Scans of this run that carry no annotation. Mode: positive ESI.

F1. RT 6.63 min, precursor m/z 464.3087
137.0617 -> I=38, 151.0741 -> I=100, 205.1246 -> I=38, 233.1248 -> I=42, 281.1119 -> I=68, 363.1954 -> I=59, 389.2673 -> I=36, 433.2343 -> I=34, 461.2637 -> I=43, 462.2582 -> I=48

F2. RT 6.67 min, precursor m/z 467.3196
285.1447 -> I=5, 389.2076 -> I=4, 447.2474 -> I=9, 448.2572 -> I=4, 449.2606 -> I=4, 464.2524 -> I=6, 464.2871 -> I=6, 465.2619 -> I=38, 465.2957 -> I=43, 467.3131 -> I=100

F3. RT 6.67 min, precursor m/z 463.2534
107.0342 -> I=36, 151.0728 -> I=41, 165.0965 -> I=52, 312.6854 -> I=34, 379.1869 -> I=34, 389.2039 -> I=43, 447.2464 -> I=79, 448.2542 -> I=35, 449.2628 -> I=55, 461.2679 -> I=100

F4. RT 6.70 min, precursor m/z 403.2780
147.1178 -> I=7, 151.0756 -> I=9, 167.0920 -> I=7, 187.0749 -> I=8, 239.0548 -> I=8, 239.1061 -> I=13, 309.1725 -> I=7, 387.2297 -> I=15, 389.2526 -> I=7, 403.2722 -> I=100

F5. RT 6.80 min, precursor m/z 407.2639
121.0976 -> I=83, 137.0593 -> I=100, 151.0764 -> I=77, 163.0720 -> I=89, 175.0732 -> I=92, 189.0877 -> I=74, 201.0882 -> I=96, 215.1066 -> I=81, 253.1231 -> I=72, 283.1765 -> I=91

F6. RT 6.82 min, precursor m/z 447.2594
133.0999 -> I=59, 137.0610 -> I=78, 145.1049 -> I=38, 149.1353 -> I=48, 191.1049 -> I=36, 201.0863 -> I=43, 205.1169 -> I=37, 415.2424 -> I=38, 433.2670 -> I=61, 445.2355 -> I=100

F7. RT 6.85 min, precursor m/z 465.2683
228.2343 -> I=12, 256.1026 -> I=13, 349.1757 -> I=60, 350.1705 -> I=12, 433.2327 -> I=15, 447.2470 -> I=13, 448.2561 -> I=12, 463.2438 -> I=46, 463.2822 -> I=24, 465.2628 -> I=100

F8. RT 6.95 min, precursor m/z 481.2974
151.0723 -> I=12, 295.1302 -> I=12, 301.2126 -> I=29, 421.2245 -> I=12, 423.2481 -> I=13, 461.2624 -> I=26, 463.2815 -> I=56, 464.2867 -> I=17, 465.2912 -> I=15, 479.2772 -> I=100

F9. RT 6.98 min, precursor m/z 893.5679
433.2755 -> I=19, 447.2464 -> I=43, 449.2718 -> I=29, 451.2809 -> I=100, 452.2803 -> I=23, 463.2460 -> I=40, 463.2785 -> I=33, 465.2613 -> I=25, 467.2730 -> I=29, 891.5942 -> I=19

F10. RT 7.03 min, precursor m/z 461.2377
151.0736 -> I=85, 191.1051 -> I=45, 242.1283 -> I=43, 277.0844 -> I=100, 345.1456 -> I=90, 441.2865 -> I=45, 447.2569 -> I=69, 459.2182 -> I=61, 459.3136 -> I=43, 461.2425 -> I=54

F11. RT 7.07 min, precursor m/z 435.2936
135.1187 -> I=7, 226.1263 -> I=5, 233.1365 -> I=4, 263.1028 -> I=5, 287.1597 -> I=4, 289.1743 -> I=6, 370.2514 -> I=6, 389.2509 -> I=7, 432.2620 -> I=5, 433.2704 -> I=100

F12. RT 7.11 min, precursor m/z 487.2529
242.1135 -> I=30, 346.0452 -> I=29, 409.6884 -> I=31, 410.2324 -> I=31, 410.2687 -> I=31, 427.2279 -> I=100, 428.2262 -> I=34, 484.2206 -> I=33, 485.2249 -> I=42, 485.2996 -> I=58

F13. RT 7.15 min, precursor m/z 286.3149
166.0645 -> I=7, 175.0746 -> I=6, 176.0091 -> I=6, 215.1088 -> I=7, 223.0296 -> I=6, 233.1070 -> I=5, 239.1224 -> I=6, 261.1125 -> I=5, 284.3334 -> I=13, 286.3112 -> I=100

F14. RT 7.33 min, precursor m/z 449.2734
210.0650 -> I=12, 229.0863 -> I=14, 285.2219 -> I=10, 347.1628 -> I=25, 362.2230 -> I=14, 429.2399 -> I=40, 430.2465 -> I=16, 431.2577 -> I=29, 432.2631 -> I=19, 447.2499 -> I=100

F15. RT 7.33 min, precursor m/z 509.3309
157.0394 -> I=46, 220.0051 -> I=40, 313.2098 -> I=54, 325.1493 -> I=43, 373.2016 -> I=46, 450.2636 -> I=95, 506.2962 -> I=77, 507.2870 -> I=100, 507.3061 -> I=93, 507.7916 -> I=50

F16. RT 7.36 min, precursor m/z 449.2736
210.0646 -> I=12, 229.0828 -> I=13, 347.1628 -> I=55, 362.2244 -> I=13, 379.2223 -> I=11, 429.2397 -> I=68, 430.2450 -> I=16, 431.2547 -> I=27, 432.2590 -> I=12, 447.2509 -> I=100

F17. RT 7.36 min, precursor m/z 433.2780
151.1473 -> I=6, 175.0807 -> I=6, 226.9476 -> I=7, 278.1467 -> I=5, 290.9199 -> I=7, 379.2688 -> I=6, 394.2787 -> I=9, 430.2435 -> I=8, 431.7599 -> I=7, 433.2721 -> I=100

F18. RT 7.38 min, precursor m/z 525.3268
219.0985 -> I=10, 283.1292 -> I=14, 296.1386 -> I=22, 297.1465 -> I=42, 298.1483 -> I=11, 445.2710 -> I=10, 505.2919 -> I=10, 507.3088 -> I=37, 523.3038 -> I=28, 525.3196 -> I=100

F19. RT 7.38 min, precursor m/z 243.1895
171.0913 -> I=34, 186.1141 -> I=100, 199.1193 -> I=24, 200.1303 -> I=47, 201.1367 -> I=27, 213.1376 -> I=50, 214.1400 -> I=20, 216.1115 -> I=17, 225.1213 -> I=31, 228.1627 -> I=97

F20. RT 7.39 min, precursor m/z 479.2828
151.0739 -> I=25, 189.0950 -> I=21, 245.1538 -> I=19, 295.1309 -> I=21, 301.2102 -> I=22, 461.2691 -> I=34, 462.2725 -> I=28, 463.2794 -> I=74, 477.2955 -> I=21, 479.2758 -> I=100

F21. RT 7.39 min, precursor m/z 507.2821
107.0876 -> I=25, 281.1205 -> I=29, 295.1296 -> I=31, 360.1687 -> I=26, 415.2314 -> I=25, 447.2462 -> I=51, 475.2439 -> I=30, 492.2525 -> I=28, 505.2381 -> I=29, 505.2917 -> I=100

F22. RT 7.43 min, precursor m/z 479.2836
197.0563 -> I=9, 273.1842 -> I=7, 363.1884 -> I=7, 461.2657 -> I=23, 462.2692 -> I=10, 463.2818 -> I=21, 464.2856 -> I=7, 477.2699 -> I=8, 477.2967 -> I=7, 479.2780 -> I=100

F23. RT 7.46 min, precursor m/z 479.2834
77.8816 -> I=11, 189.0909 -> I=17, 273.1762 -> I=12, 363.1912 -> I=15, 448.2199 -> I=10, 461.2638 -> I=40, 462.2736 -> I=19, 464.2743 -> I=10, 477.2664 -> I=10, 479.2777 -> I=100

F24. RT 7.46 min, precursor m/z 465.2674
178.9972 -> I=11, 296.1395 -> I=13, 298.1127 -> I=19, 379.1876 -> I=26, 389.2046 -> I=11, 447.2467 -> I=11, 448.2569 -> I=22, 449.2348 -> I=13, 463.2737 -> I=31, 465.2621 -> I=100

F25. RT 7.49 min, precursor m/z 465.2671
298.1205 -> I=30, 301.1826 -> I=12, 363.1603 -> I=11, 379.1865 -> I=10, 409.2659 -> I=8, 447.2379 -> I=10, 448.2556 -> I=19, 449.2577 -> I=17, 463.2803 -> I=20, 465.2635 -> I=100

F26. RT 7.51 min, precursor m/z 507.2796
151.0734 -> I=17, 281.1130 -> I=18, 349.1768 -> I=100, 350.1780 -> I=27, 447.2414 -> I=17, 465.2597 -> I=70, 466.2611 -> I=23, 489.2628 -> I=24, 490.2698 -> I=22, 505.1935 -> I=18

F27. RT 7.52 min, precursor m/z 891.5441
145.1018 -> I=11, 175.0759 -> I=10, 447.2263 -> I=13, 449.2669 -> I=100, 450.2701 -> I=28, 451.2678 -> I=14, 463.2180 -> I=12, 463.2784 -> I=17, 465.2589 -> I=45, 466.2668 -> I=31

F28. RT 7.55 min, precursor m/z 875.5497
175.0759 -> I=14, 283.1680 -> I=5, 348.1692 -> I=13, 349.1725 -> I=11, 431.2525 -> I=15, 448.2582 -> I=9, 449.2659 -> I=100, 450.2680 -> I=34, 451.2719 -> I=10, 465.2271 -> I=11

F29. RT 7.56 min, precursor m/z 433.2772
151.0764 -> I=9, 192.0728 -> I=10, 217.1303 -> I=9, 283.1577 -> I=9, 359.1851 -> I=12, 394.7331 -> I=9, 395.7144 -> I=9, 431.2119 -> I=12, 431.2585 -> I=37, 433.2717 -> I=100

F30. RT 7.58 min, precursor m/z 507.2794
198.0658 -> I=22, 219.1009 -> I=22, 281.1138 -> I=77, 359.1597 -> I=100, 360.1653 -> I=36, 447.2480 -> I=23, 487.2451 -> I=30, 489.2572 -> I=43, 490.2744 -> I=23, 491.2737 -> I=37

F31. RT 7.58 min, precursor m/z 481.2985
299.1213 -> I=11, 364.1979 -> I=12, 365.2090 -> I=100, 366.2115 -> I=27, 423.2161 -> I=18, 424.2133 -> I=18, 425.3011 -> I=15, 463.2850 -> I=18, 464.2791 -> I=11, 479.2750 -> I=39

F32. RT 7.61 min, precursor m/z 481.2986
175.0354 -> I=21, 285.2160 -> I=17, 313.1370 -> I=14, 364.2031 -> I=30, 365.2091 -> I=100, 366.2161 -> I=30, 433.2738 -> I=14, 464.2804 -> I=17, 479.2742 -> I=54, 481.2922 -> I=69

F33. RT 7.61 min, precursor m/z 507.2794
219.0994 -> I=57, 235.0680 -> I=17, 281.1170 -> I=21, 282.1141 -> I=18, 359.1617 -> I=27, 407.1859 -> I=33, 447.2454 -> I=26, 475.2501 -> I=22, 491.2644 -> I=25, 507.2733 -> I=100

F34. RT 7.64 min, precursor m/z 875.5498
175.0762 -> I=13, 197.0576 -> I=13, 281.1133 -> I=6, 431.2558 -> I=8, 432.2647 -> I=3, 445.2378 -> I=3, 449.2675 -> I=100, 450.2696 -> I=35, 451.2735 -> I=8, 465.2336 -> I=4

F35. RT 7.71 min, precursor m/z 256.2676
109.1054 -> I=39, 146.0601 -> I=43, 160.1010 -> I=44, 169.1154 -> I=50, 225.1220 -> I=100, 233.1181 -> I=50, 234.1256 -> I=89, 237.1725 -> I=48, 237.7890 -> I=40, 244.1315 -> I=43

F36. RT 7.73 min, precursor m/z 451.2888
293.1599 -> I=4, 315.2290 -> I=6, 348.1631 -> I=6, 365.2120 -> I=4, 432.2547 -> I=5, 433.2697 -> I=16, 434.2701 -> I=6, 439.2860 -> I=5, 449.2669 -> I=60, 451.2829 -> I=100

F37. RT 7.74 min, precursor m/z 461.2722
125.0982 -> I=53, 192.0841 -> I=67, 233.1368 -> I=63, 247.0411 -> I=56, 271.1283 -> I=54, 329.1970 -> I=52, 392.1992 -> I=56, 422.2888 -> I=55, 445.2591 -> I=67, 461.2693 -> I=100

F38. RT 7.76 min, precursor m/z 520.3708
129.0924 -> I=17, 149.1348 -> I=16, 151.0741 -> I=100, 152.0759 -> I=19, 177.0884 -> I=16, 191.1066 -> I=39, 205.1214 -> I=23, 365.2082 -> I=15, 378.2145 -> I=31, 379.2233 -> I=31

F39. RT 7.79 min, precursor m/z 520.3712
151.0751 -> I=75, 152.0773 -> I=23, 161.1306 -> I=16, 187.1485 -> I=18, 191.1044 -> I=31, 271.1493 -> I=20, 378.2176 -> I=30, 379.2253 -> I=100, 503.2788 -> I=16, 505.2960 -> I=18

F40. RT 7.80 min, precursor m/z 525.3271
245.1163 -> I=5, 365.2096 -> I=29, 366.2131 -> I=9, 378.2173 -> I=26, 379.2260 -> I=100, 380.2288 -> I=25, 381.2289 -> I=4, 396.2285 -> I=9, 507.3093 -> I=8, 525.3210 -> I=20

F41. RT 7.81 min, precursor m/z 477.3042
161.0936 -> I=17, 175.0786 -> I=9, 326.1953 -> I=9, 365.2015 -> I=15, 417.2747 -> I=12, 418.2775 -> I=14, 433.2676 -> I=10, 435.2877 -> I=11, 475.2857 -> I=29, 477.2994 -> I=100

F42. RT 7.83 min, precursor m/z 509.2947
362.1909 -> I=3, 363.1946 -> I=100, 364.1967 -> I=21, 365.1998 -> I=5, 380.1942 -> I=7, 429.2392 -> I=3, 489.2589 -> I=5, 492.2791 -> I=3, 507.3091 -> I=10, 509.2884 -> I=10

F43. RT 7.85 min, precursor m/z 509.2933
273.1051 -> I=6, 277.0847 -> I=6, 278.0893 -> I=8, 363.1938 -> I=100, 364.1960 -> I=30, 380.1972 -> I=7, 449.2625 -> I=8, 490.2643 -> I=8, 507.3073 -> I=17, 509.2881 -> I=14

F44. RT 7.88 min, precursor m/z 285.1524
104.9748 -> I=53, 189.0865 -> I=60, 202.1058 -> I=61, 222.0982 -> I=100, 225.1198 -> I=63, 231.1071 -> I=75, 242.1078 -> I=57, 249.1225 -> I=53, 265.1254 -> I=54, 271.1053 -> I=54

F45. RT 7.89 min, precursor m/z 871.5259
345.1458 -> I=18, 346.1477 -> I=8, 413.2071 -> I=11, 427.2214 -> I=5, 445.2362 -> I=100, 446.2369 -> I=32, 447.2402 -> I=7, 448.2401 -> I=4, 449.2654 -> I=34, 450.2682 -> I=5

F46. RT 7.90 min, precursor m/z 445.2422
276.1090 -> I=13, 293.1150 -> I=14, 345.1453 -> I=100, 346.1483 -> I=25, 387.1915 -> I=13, 412.2007 -> I=17, 413.2083 -> I=59, 414.2102 -> I=16, 427.2248 -> I=83, 428.2285 -> I=25

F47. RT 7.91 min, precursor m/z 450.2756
133.1024 -> I=16, 166.0695 -> I=11, 215.0823 -> I=12, 240.1235 -> I=12, 259.7633 -> I=11, 309.1241 -> I=13, 424.2332 -> I=11, 447.2454 -> I=57, 448.2559 -> I=14, 450.2700 -> I=100

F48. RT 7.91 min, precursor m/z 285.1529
160.1324 -> I=37, 201.0714 -> I=40, 213.0867 -> I=37, 216.1168 -> I=70, 222.0989 -> I=100, 224.0948 -> I=76, 231.1069 -> I=81, 257.1460 -> I=50, 265.0182 -> I=37, 267.1323 -> I=37

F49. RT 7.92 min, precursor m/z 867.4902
345.1458 -> I=18, 346.1472 -> I=8, 413.2089 -> I=12, 414.2135 -> I=8, 427.2246 -> I=6, 443.2144 -> I=8, 445.2353 -> I=100, 446.2386 -> I=29, 447.2455 -> I=5, 449.2649 -> I=5

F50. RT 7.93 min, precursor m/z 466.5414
135.1121 -> I=82, 147.1296 -> I=87, 171.1189 -> I=75, 177.0878 -> I=83, 262.9163 -> I=80, 267.1608 -> I=86, 323.1531 -> I=85, 396.7245 -> I=77, 463.2844 -> I=92, 464.2900 -> I=100

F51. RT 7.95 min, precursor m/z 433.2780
159.1463 -> I=21, 177.1301 -> I=21, 218.1078 -> I=21, 225.1266 -> I=22, 226.9547 -> I=36, 236.1154 -> I=23, 312.6848 -> I=23, 417.2115 -> I=30, 430.2320 -> I=55, 431.2555 -> I=100

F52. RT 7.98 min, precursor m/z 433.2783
177.0921 -> I=1, 203.1059 -> I=1, 225.1218 -> I=1, 226.9503 -> I=1, 233.1217 -> I=1, 255.1348 -> I=1, 430.2504 -> I=1, 430.3265 -> I=1, 431.2563 -> I=8, 433.2729 -> I=100

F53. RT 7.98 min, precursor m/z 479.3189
263.0942 -> I=72, 271.0822 -> I=61, 311.1213 -> I=86, 343.1678 -> I=73, 448.2941 -> I=98, 461.2694 -> I=100, 462.2648 -> I=74, 462.3103 -> I=61, 477.2186 -> I=91, 477.2964 -> I=94

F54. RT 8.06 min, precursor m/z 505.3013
277.0808 -> I=23, 278.0895 -> I=8, 359.1298 -> I=8, 362.1840 -> I=8, 363.1928 -> I=100, 380.1872 -> I=5, 407.2878 -> I=5, 491.2780 -> I=7, 503.2373 -> I=9, 505.2944 -> I=8

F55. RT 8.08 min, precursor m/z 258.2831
119.0810 -> I=8, 156.0883 -> I=7, 163.1485 -> I=11, 175.1520 -> I=14, 178.1013 -> I=6, 232.1236 -> I=7, 240.1115 -> I=7, 256.2662 -> I=7, 256.2977 -> I=7, 258.2792 -> I=100

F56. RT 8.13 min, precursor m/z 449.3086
241.1304 -> I=5, 243.1385 -> I=4, 409.2424 -> I=4, 427.2400 -> I=7, 428.2365 -> I=6, 433.2299 -> I=4, 446.2794 -> I=5, 447.2521 -> I=8, 447.2840 -> I=9, 449.3025 -> I=100

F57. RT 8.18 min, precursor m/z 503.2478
189.0894 -> I=8, 234.0665 -> I=15, 277.0841 -> I=100, 278.0858 -> I=15, 359.1254 -> I=17, 375.1582 -> I=19, 395.2998 -> I=9, 433.2650 -> I=8, 501.3629 -> I=11, 503.2421 -> I=18

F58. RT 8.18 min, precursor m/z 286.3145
163.1512 -> I=6, 173.1273 -> I=6, 177.0843 -> I=7, 220.9305 -> I=8, 225.1303 -> I=8, 229.1557 -> I=6, 242.1452 -> I=6, 284.1574 -> I=7, 284.3336 -> I=8, 286.3109 -> I=100

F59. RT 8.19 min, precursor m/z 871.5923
429.2434 -> I=4, 434.2789 -> I=3, 445.2371 -> I=5, 446.2794 -> I=31, 446.7888 -> I=3, 447.2877 -> I=100, 448.2921 -> I=33, 449.2980 -> I=13, 450.3066 -> I=3, 465.2998 -> I=5

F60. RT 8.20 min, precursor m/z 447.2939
151.0750 -> I=1, 167.0717 -> I=1, 277.0843 -> I=1, 278.0774 -> I=1, 412.2923 -> I=1, 427.2211 -> I=1, 429.2352 -> I=1, 431.2590 -> I=1, 445.2404 -> I=2, 447.2898 -> I=100

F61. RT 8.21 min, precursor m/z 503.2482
163.0724 -> I=12, 249.1458 -> I=11, 277.0840 -> I=100, 278.0896 -> I=12, 359.1202 -> I=23, 363.1614 -> I=10, 375.1558 -> I=15, 433.2628 -> I=14, 501.3685 -> I=12, 503.2418 -> I=21

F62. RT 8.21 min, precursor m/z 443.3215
135.1203 -> I=52, 149.1360 -> I=65, 151.0738 -> I=100, 177.0904 -> I=66, 192.1065 -> I=44, 231.1032 -> I=44, 425.3073 -> I=44, 427.3061 -> I=47, 441.7682 -> I=52, 443.3161 -> I=79

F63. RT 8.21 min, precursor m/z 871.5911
158.9711 -> I=11, 298.1515 -> I=11, 369.2591 -> I=9, 429.2253 -> I=12, 446.2795 -> I=24, 447.2894 -> I=100, 448.2888 -> I=36, 449.2996 -> I=18, 451.2982 -> I=10, 464.2815 -> I=11

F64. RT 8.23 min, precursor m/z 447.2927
149.1330 -> I=2, 151.0750 -> I=4, 395.2848 -> I=2, 407.2979 -> I=2, 411.2829 -> I=2, 432.2644 -> I=3, 444.3275 -> I=2, 445.2307 -> I=3, 445.2716 -> I=4, 447.2873 -> I=100

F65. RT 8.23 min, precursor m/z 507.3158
137.1301 -> I=42, 151.0853 -> I=51, 189.0946 -> I=50, 259.1094 -> I=51, 287.0326 -> I=45, 287.1595 -> I=60, 476.2484 -> I=42, 505.2476 -> I=44, 505.2888 -> I=100, 505.3373 -> I=58

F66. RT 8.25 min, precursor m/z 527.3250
194.1269 -> I=44, 388.1288 -> I=15, 451.2700 -> I=18, 463.2528 -> I=15, 466.3044 -> I=100, 467.3055 -> I=31, 481.2605 -> I=21, 482.2524 -> I=13, 506.2836 -> I=13, 525.2914 -> I=28

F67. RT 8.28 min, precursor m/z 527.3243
194.1275 -> I=6, 195.1284 -> I=3, 329.2418 -> I=6, 330.2580 -> I=3, 451.2835 -> I=6, 466.3023 -> I=32, 467.3068 -> I=7, 524.3057 -> I=3, 525.2949 -> I=9, 527.3165 -> I=100

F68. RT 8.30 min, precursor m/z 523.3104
160.0597 -> I=34, 299.1179 -> I=24, 313.1012 -> I=25, 449.2704 -> I=27, 462.2681 -> I=29, 465.2593 -> I=61, 466.2614 -> I=70, 491.2707 -> I=28, 505.2944 -> I=100, 506.3034 -> I=44

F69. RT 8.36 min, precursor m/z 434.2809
93.0694 -> I=17, 166.0749 -> I=19, 174.0685 -> I=17, 204.0970 -> I=19, 231.1005 -> I=16, 295.0662 -> I=17, 407.1898 -> I=16, 414.4242 -> I=16, 431.2476 -> I=49, 434.2786 -> I=100

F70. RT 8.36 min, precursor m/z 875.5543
197.0562 -> I=4, 297.1430 -> I=6, 416.2304 -> I=3, 417.2409 -> I=20, 418.2399 -> I=8, 431.2517 -> I=11, 432.2653 -> I=4, 449.2668 -> I=100, 450.2699 -> I=35, 451.2712 -> I=6

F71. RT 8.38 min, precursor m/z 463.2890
151.0780 -> I=14, 165.1222 -> I=6, 191.1078 -> I=10, 205.1176 -> I=9, 229.1225 -> I=6, 263.1428 -> I=6, 273.1993 -> I=6, 435.2912 -> I=6, 461.2714 -> I=7, 463.2831 -> I=100

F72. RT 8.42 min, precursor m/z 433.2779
137.0600 -> I=9, 225.1265 -> I=9, 226.9499 -> I=17, 240.1016 -> I=8, 269.2270 -> I=10, 339.1289 -> I=10, 353.2111 -> I=12, 357.1383 -> I=13, 430.2422 -> I=84, 431.2500 -> I=100

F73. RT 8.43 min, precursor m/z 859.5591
349.1801 -> I=15, 429.2382 -> I=61, 430.2465 -> I=31, 431.2520 -> I=30, 432.2609 -> I=15, 433.2695 -> I=100, 434.2725 -> I=22, 448.2901 -> I=9, 449.2661 -> I=62, 450.2691 -> I=22

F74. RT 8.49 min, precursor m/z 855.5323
281.1147 -> I=5, 294.1657 -> I=4, 429.2390 -> I=100, 430.2433 -> I=33, 431.2562 -> I=33, 432.2625 -> I=7, 433.2726 -> I=9, 449.2659 -> I=29, 450.2650 -> I=9, 851.5915 -> I=3

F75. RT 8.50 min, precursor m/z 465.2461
135.0818 -> I=31, 148.1159 -> I=37, 151.0773 -> I=72, 239.1494 -> I=30, 243.2852 -> I=29, 407.2926 -> I=27, 408.2388 -> I=27, 428.2467 -> I=26, 463.2818 -> I=80, 465.2426 -> I=100

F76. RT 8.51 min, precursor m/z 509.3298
137.0575 -> I=8, 181.0959 -> I=9, 191.0780 -> I=6, 246.0278 -> I=8, 397.1600 -> I=6, 423.1589 -> I=6, 449.2707 -> I=8, 463.2825 -> I=6, 507.3155 -> I=23, 509.3245 -> I=100

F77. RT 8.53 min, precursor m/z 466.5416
148.9894 -> I=22, 151.0744 -> I=100, 174.1328 -> I=21, 203.1125 -> I=24, 229.1127 -> I=24, 231.1345 -> I=29, 285.1866 -> I=22, 317.2351 -> I=22, 463.7776 -> I=26, 464.2901 -> I=25

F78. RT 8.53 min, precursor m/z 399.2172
151.0761 -> I=96, 176.0800 -> I=95, 189.0915 -> I=87, 195.9648 -> I=82, 219.1083 -> I=85, 255.1740 -> I=84, 313.1212 -> I=100, 385.3349 -> I=82, 396.2923 -> I=87, 397.3231 -> I=98

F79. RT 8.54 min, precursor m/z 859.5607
226.9494 -> I=18, 409.3096 -> I=12, 427.2194 -> I=14, 429.2297 -> I=17, 430.2342 -> I=20, 433.2710 -> I=30, 447.2742 -> I=13, 449.2552 -> I=23, 449.3000 -> I=100, 450.3042 -> I=49

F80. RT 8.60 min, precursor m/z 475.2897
151.0739 -> I=10, 233.1215 -> I=7, 291.1576 -> I=7, 415.2587 -> I=14, 455.2586 -> I=8, 459.2872 -> I=8, 473.2673 -> I=7, 473.3009 -> I=12, 473.3341 -> I=8, 475.2843 -> I=100

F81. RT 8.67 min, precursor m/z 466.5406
151.0743 -> I=100, 165.0886 -> I=31, 233.1553 -> I=28, 257.2252 -> I=51, 258.2292 -> I=34, 317.2454 -> I=47, 409.3088 -> I=77, 433.2657 -> I=33, 463.2868 -> I=87, 464.2851 -> I=47

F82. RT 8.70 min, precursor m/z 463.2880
107.9709 -> I=18, 242.2887 -> I=18, 311.1270 -> I=22, 311.1558 -> I=30, 314.1612 -> I=19, 343.1967 -> I=21, 447.2791 -> I=51, 461.2206 -> I=20, 461.2672 -> I=27, 463.2814 -> I=100

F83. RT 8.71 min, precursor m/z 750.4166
80.9230 -> I=11, 189.1272 -> I=12, 233.1218 -> I=11, 235.1623 -> I=11, 503.2804 -> I=11, 709.3793 -> I=100, 710.3805 -> I=45, 711.3820 -> I=38, 712.3638 -> I=27, 713.3833 -> I=21

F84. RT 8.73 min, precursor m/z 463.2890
119.0862 -> I=25, 191.1116 -> I=28, 226.9523 -> I=28, 237.1936 -> I=26, 253.0552 -> I=26, 310.1531 -> I=28, 393.2156 -> I=31, 447.2855 -> I=100, 461.2523 -> I=39, 463.2880 -> I=90

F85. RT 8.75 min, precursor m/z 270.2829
135.0567 -> I=7, 150.1019 -> I=9, 159.0824 -> I=8, 184.1679 -> I=8, 184.8898 -> I=12, 227.2341 -> I=8, 229.1462 -> I=9, 230.1958 -> I=13, 251.1463 -> I=8, 270.2806 -> I=100

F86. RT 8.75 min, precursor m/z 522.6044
175.0307 -> I=73, 176.0803 -> I=84, 185.0982 -> I=73, 245.9972 -> I=78, 270.3150 -> I=88, 313.1992 -> I=82, 325.1852 -> I=72, 377.1999 -> I=100, 397.2166 -> I=72, 466.2079 -> I=81

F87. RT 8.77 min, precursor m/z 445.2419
217.1572 -> I=17, 277.0829 -> I=100, 278.0866 -> I=14, 279.0913 -> I=7, 359.1591 -> I=62, 360.1646 -> I=15, 427.2226 -> I=76, 428.2318 -> I=17, 435.2587 -> I=8, 445.2358 -> I=46

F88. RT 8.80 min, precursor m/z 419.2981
143.0874 -> I=32, 146.1054 -> I=19, 157.1009 -> I=21, 186.1068 -> I=20, 213.1673 -> I=27, 214.1699 -> I=20, 227.1740 -> I=21, 255.1719 -> I=23, 301.2126 -> I=100, 368.7304 -> I=19

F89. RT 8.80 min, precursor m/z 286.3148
145.0992 -> I=69, 145.1231 -> I=76, 194.8688 -> I=67, 224.1066 -> I=51, 225.0312 -> I=63, 225.1218 -> I=100, 229.1250 -> I=54, 262.1520 -> I=53, 268.2993 -> I=57, 271.2656 -> I=71

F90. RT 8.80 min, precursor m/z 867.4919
277.0839 -> I=34, 278.0826 -> I=10, 359.1613 -> I=31, 360.1663 -> I=8, 427.2143 -> I=21, 443.2124 -> I=7, 445.2339 -> I=100, 446.2364 -> I=41, 447.2395 -> I=7, 447.2838 -> I=9

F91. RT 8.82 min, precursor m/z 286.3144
91.8961 -> I=4, 119.0861 -> I=5, 123.1173 -> I=3, 133.1063 -> I=3, 187.1448 -> I=4, 220.9321 -> I=5, 225.1188 -> I=4, 269.1688 -> I=3, 284.2941 -> I=11, 286.3107 -> I=100

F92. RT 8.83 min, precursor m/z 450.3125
161.0201 -> I=15, 173.0747 -> I=15, 191.1391 -> I=16, 209.0081 -> I=16, 226.9553 -> I=14, 279.1369 -> I=25, 297.1175 -> I=15, 447.2872 -> I=77, 448.2942 -> I=100, 450.3069 -> I=84

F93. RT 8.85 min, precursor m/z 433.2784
155.1459 -> I=2, 227.0115 -> I=12, 242.1895 -> I=3, 248.9713 -> I=2, 358.2621 -> I=2, 387.3269 -> I=2, 400.4225 -> I=2, 430.3579 -> I=5, 430.8899 -> I=2, 431.3699 -> I=100

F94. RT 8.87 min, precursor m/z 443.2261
165.1346 -> I=11, 175.1926 -> I=12, 191.1568 -> I=10, 234.1265 -> I=9, 277.1567 -> I=100, 278.1638 -> I=23, 305.1913 -> I=10, 323.2774 -> I=12, 427.3844 -> I=10, 441.3882 -> I=16

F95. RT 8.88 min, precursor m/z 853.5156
277.1566 -> I=33, 278.1568 -> I=6, 427.3371 -> I=4, 429.3433 -> I=4, 431.3730 -> I=20, 433.3859 -> I=100, 434.3885 -> I=24, 443.3362 -> I=80, 444.3373 -> I=35, 447.4103 -> I=4

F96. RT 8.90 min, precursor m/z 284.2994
75.9253 -> I=5, 102.0901 -> I=5, 159.1443 -> I=5, 225.1244 -> I=5, 232.1269 -> I=5, 243.8827 -> I=5, 246.1039 -> I=5, 251.9487 -> I=5, 282.2851 -> I=5, 284.2955 -> I=100

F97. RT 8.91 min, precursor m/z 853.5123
234.0651 -> I=5, 277.0842 -> I=17, 427.2208 -> I=5, 431.2587 -> I=5, 433.2720 -> I=100, 434.2766 -> I=31, 435.2789 -> I=8, 443.2214 -> I=28, 444.2242 -> I=15, 445.2244 -> I=4

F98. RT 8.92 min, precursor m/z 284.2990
102.0921 -> I=2, 113.9649 -> I=2, 213.1725 -> I=2, 225.1454 -> I=2, 228.9751 -> I=2, 265.1843 -> I=3, 266.2906 -> I=2, 268.3000 -> I=2, 282.2719 -> I=2, 284.2967 -> I=100

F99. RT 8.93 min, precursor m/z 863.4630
277.0840 -> I=50, 278.0865 -> I=11, 305.1221 -> I=4, 433.2718 -> I=7, 434.2794 -> I=5, 443.2217 -> I=100, 444.2234 -> I=30, 445.2275 -> I=6, 455.2794 -> I=3, 860.5419 -> I=4

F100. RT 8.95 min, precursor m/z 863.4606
277.0837 -> I=60, 278.0863 -> I=14, 427.2246 -> I=15, 431.2576 -> I=6, 433.2736 -> I=11, 434.2794 -> I=6, 443.2188 -> I=100, 444.2230 -> I=44, 455.2771 -> I=6, 459.2165 -> I=7

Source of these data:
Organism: Cyanobacteria
Mass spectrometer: maXis
Preparation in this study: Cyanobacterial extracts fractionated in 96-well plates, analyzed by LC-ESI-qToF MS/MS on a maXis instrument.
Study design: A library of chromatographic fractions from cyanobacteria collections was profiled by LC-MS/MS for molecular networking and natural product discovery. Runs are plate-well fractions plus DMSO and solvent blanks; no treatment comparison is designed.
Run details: method: LC-ESI-qToF MS/MS, maXis
Study: Cyanobacteria
